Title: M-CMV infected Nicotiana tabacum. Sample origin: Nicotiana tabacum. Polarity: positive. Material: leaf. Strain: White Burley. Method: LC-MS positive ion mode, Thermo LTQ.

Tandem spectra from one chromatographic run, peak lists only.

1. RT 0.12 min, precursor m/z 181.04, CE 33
m/z 132.03: 6 | m/z 133.04: 68 | m/z 134.09: 100 | m/z 135.00: 28 | m/z 136.01: 3 | m/z 148.93: 3 | m/z 151.91: 2 | m/z 152.99: 2 | m/z 160.82: 3 | m/z 161.91: 9 | m/z 163.00: 37 | m/z 164.00: 5

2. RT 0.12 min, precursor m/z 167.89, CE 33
m/z 83.89: 10 | m/z 85.01: 3 | m/z 106.95: 2 | m/z 111.06: 2 | m/z 120.94: 31 | m/z 122.10: 16 | m/z 123.08: 4 | m/z 124.97: 1 | m/z 126.11: 1 | m/z 129.95: 2 | m/z 130.93: 3 | m/z 131.88: 2 | m/z 132.91: 2 | m/z 134.86: 8 | m/z 135.91: 1 | m/z 138.85: 9 | m/z 140.01: 13 | m/z 147.95: 1 | m/z 148.88: 32 | m/z 149.92: 100 | m/z 151.07: 57 | m/z 167.96: 3

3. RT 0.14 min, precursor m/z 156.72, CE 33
m/z 57.05: 2 | m/z 73.90: 2 | m/z 80.88: 3 | m/z 82.94: 3 | m/z 83.85: 8 | m/z 94.91: 2 | m/z 96.07: 2 | m/z 96.92: 5 | m/z 100.91: 2 | m/z 109.94: 3 | m/z 110.98: 5 | m/z 113.35: 4 | m/z 114.19: 2 | m/z 121.04: 6 | m/z 125.02: 4 | m/z 127.99: 7 | m/z 128.96: 7 | m/z 137.92: 16 | m/z 138.87: 100 | m/z 140.06: 4 | m/z 142.01: 5 | m/z 157.00: 10

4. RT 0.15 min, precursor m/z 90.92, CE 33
m/z 61.79: 4 | m/z 72.77: 17 | m/z 90.88: 100

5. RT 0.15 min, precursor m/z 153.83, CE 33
m/z 93.14: 2 | m/z 94.99: 2 | m/z 96.91: 2 | m/z 106.85: 6 | m/z 107.85: 2 | m/z 109.04: 3 | m/z 110.91: 1 | m/z 120.94: 2 | m/z 125.07: 4 | m/z 125.93: 2 | m/z 135.04: 31 | m/z 135.93: 100 | m/z 137.03: 4 | m/z 153.93: 4

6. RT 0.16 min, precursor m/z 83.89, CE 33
m/z 83.88: 100

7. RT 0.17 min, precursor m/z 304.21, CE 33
m/z 110.99: 1 | m/z 198.53: 1 | m/z 199.17: 14 | m/z 271.97: 1 | m/z 285.15: 1 | m/z 286.83: 100

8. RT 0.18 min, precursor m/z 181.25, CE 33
m/z 132.02: 5 | m/z 132.95: 60 | m/z 133.93: 100 | m/z 135.00: 36 | m/z 136.00: 5 | m/z 149.06: 3 | m/z 152.15: 1 | m/z 153.07: 1 | m/z 160.90: 2 | m/z 162.03: 8 | m/z 163.03: 20 | m/z 164.04: 4

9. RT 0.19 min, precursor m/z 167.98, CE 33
m/z 83.93: 8 | m/z 84.98: 4 | m/z 96.95: 1 | m/z 104.91: 1 | m/z 107.09: 1 | m/z 110.91: 2 | m/z 120.84: 34 | m/z 121.91: 17 | m/z 123.03: 6 | m/z 124.90: 2 | m/z 129.92: 2 | m/z 130.97: 2 | m/z 131.94: 3 | m/z 134.95: 5 | m/z 136.12: 2 | m/z 138.91: 13 | m/z 140.11: 17 | m/z 149.11: 51 | m/z 149.91: 100 | m/z 151.07: 56 | m/z 166.44: 1 | m/z 167.89: 6

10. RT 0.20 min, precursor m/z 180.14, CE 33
m/z 123.08: 3 | m/z 132.13: 15 | m/z 132.99: 79 | m/z 134.07: 100 | m/z 135.03: 26 | m/z 136.07: 1 | m/z 136.98: 1 | m/z 145.00: 1 | m/z 146.85: 2 | m/z 147.95: 1 | m/z 150.98: 4 | m/z 151.95: 2 | m/z 152.89: 1 | m/z 160.24: 1 | m/z 160.94: 11 | m/z 161.93: 17 | m/z 163.06: 82 | m/z 180.16: 2

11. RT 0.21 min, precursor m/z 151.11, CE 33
m/z 88.98: 4 | m/z 103.97: 2 | m/z 104.89: 3 | m/z 107.03: 5 | m/z 108.93: 5 | m/z 113.94: 1 | m/z 119.95: 1 | m/z 122.14: 13 | m/z 123.02: 100 | m/z 124.02: 16 | m/z 131.77: 75 | m/z 132.89: 42 | m/z 133.89: 5 | m/z 149.05: 2 | m/z 150.99: 32

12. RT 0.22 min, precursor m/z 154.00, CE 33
m/z 95.00: 4 | m/z 106.91: 6 | m/z 107.90: 1 | m/z 108.93: 5 | m/z 120.88: 2 | m/z 124.88: 5 | m/z 125.96: 2 | m/z 135.10: 33 | m/z 135.91: 100 | m/z 136.94: 5 | m/z 153.81: 4

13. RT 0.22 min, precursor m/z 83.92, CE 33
m/z 83.10: 3 | m/z 83.82: 100

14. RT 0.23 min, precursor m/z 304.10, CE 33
m/z 111.00: 1 | m/z 199.17: 14 | m/z 285.47: 3 | m/z 286.83: 100

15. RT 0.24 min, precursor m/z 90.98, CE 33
m/z 61.93: 1 | m/z 72.96: 14 | m/z 90.79: 100

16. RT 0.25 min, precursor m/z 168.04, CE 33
m/z 83.79: 6 | m/z 84.96: 3 | m/z 107.02: 2 | m/z 120.92: 25 | m/z 121.94: 10 | m/z 123.00: 3 | m/z 124.02: 1 | m/z 124.96: 1 | m/z 127.02: 1 | m/z 130.96: 2 | m/z 131.92: 2 | m/z 135.00: 3 | m/z 135.99: 3 | m/z 137.14: 1 | m/z 139.05: 7 | m/z 140.03: 11 | m/z 141.15: 1 | m/z 149.00: 23 | m/z 149.88: 100 | m/z 151.03: 43 | m/z 152.96: 1 | m/z 167.87: 4

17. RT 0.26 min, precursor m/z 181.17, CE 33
m/z 132.21: 8 | m/z 132.96: 61 | m/z 134.01: 100 | m/z 134.98: 33 | m/z 136.02: 4 | m/z 149.08: 2 | m/z 152.03: 1 | m/z 153.19: 1 | m/z 160.89: 3 | m/z 161.98: 6 | m/z 163.08: 29 | m/z 164.09: 5 | m/z 181.06: 1

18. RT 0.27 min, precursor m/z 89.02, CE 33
m/z 60.90: 14 | m/z 88.91: 100

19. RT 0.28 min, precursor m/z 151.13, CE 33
m/z 89.00: 4 | m/z 103.94: 2 | m/z 104.94: 4 | m/z 107.00: 6 | m/z 108.87: 6 | m/z 114.01: 1 | m/z 119.98: 1 | m/z 122.08: 13 | m/z 123.08: 100 | m/z 124.03: 17 | m/z 131.05: 5 | m/z 131.76: 49 | m/z 132.90: 37 | m/z 133.99: 5 | m/z 135.08: 2 | m/z 151.03: 33

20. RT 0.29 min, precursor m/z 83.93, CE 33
m/z 83.88: 100

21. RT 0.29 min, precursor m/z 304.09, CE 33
m/z 111.04: 2 | m/z 198.51: 1 | m/z 199.16: 17 | m/z 285.05: 1 | m/z 286.12: 6 | m/z 286.84: 100

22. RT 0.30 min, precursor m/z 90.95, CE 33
m/z 61.98: 2 | m/z 63.00: 1 | m/z 72.02: 1 | m/z 72.83: 14 | m/z 73.90: 1 | m/z 90.85: 100

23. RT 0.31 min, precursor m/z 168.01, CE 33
m/z 83.85: 5 | m/z 84.93: 4 | m/z 106.97: 2 | m/z 109.07: 1 | m/z 120.24: 2 | m/z 120.91: 31 | m/z 121.88: 15 | m/z 122.96: 4 | m/z 124.96: 1 | m/z 130.00: 2 | m/z 131.04: 1 | m/z 131.88: 2 | m/z 134.95: 3 | m/z 136.08: 1 | m/z 137.98: 2 | m/z 139.14: 9 | m/z 140.04: 13 | m/z 141.10: 2 | m/z 149.11: 29 | m/z 149.93: 100 | m/z 151.15: 41 | m/z 167.97: 4

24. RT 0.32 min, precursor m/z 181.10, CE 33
m/z 132.07: 5 | m/z 133.02: 67 | m/z 133.91: 100 | m/z 134.96: 30 | m/z 135.98: 3 | m/z 149.01: 3 | m/z 152.13: 1 | m/z 153.20: 1 | m/z 161.13: 3 | m/z 162.18: 9 | m/z 163.05: 39 | m/z 163.99: 6 | m/z 179.08: 1

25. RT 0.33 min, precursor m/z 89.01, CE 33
m/z 60.83: 19 | m/z 88.91: 100

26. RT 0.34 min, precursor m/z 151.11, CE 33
m/z 88.95: 5 | m/z 95.02: 1 | m/z 103.98: 1 | m/z 104.96: 3 | m/z 106.96: 6 | m/z 108.42: 1 | m/z 109.08: 4 | m/z 120.90: 1 | m/z 121.99: 16 | m/z 123.02: 100 | m/z 123.96: 20 | m/z 131.82: 64 | m/z 132.93: 42 | m/z 133.98: 6 | m/z 135.10: 1 | m/z 151.09: 30

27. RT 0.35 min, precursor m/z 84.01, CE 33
m/z 83.83: 100

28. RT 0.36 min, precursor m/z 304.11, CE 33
m/z 110.98: 2 | m/z 199.06: 17 | m/z 285.33: 3 | m/z 286.85: 100

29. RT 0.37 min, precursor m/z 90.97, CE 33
m/z 60.94: 1 | m/z 72.88: 12 | m/z 90.77: 100

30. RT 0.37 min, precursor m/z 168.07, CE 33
m/z 83.92: 5 | m/z 85.00: 4 | m/z 106.91: 2 | m/z 110.91: 1 | m/z 120.99: 29 | m/z 121.91: 19 | m/z 122.97: 5 | m/z 125.12: 2 | m/z 129.97: 2 | m/z 131.02: 2 | m/z 132.01: 3 | m/z 134.85: 3 | m/z 135.97: 2 | m/z 138.19: 1 | m/z 139.01: 9 | m/z 140.14: 12 | m/z 141.06: 2 | m/z 148.29: 2 | m/z 149.26: 35 | m/z 149.97: 100 | m/z 150.97: 46 | m/z 167.94: 6
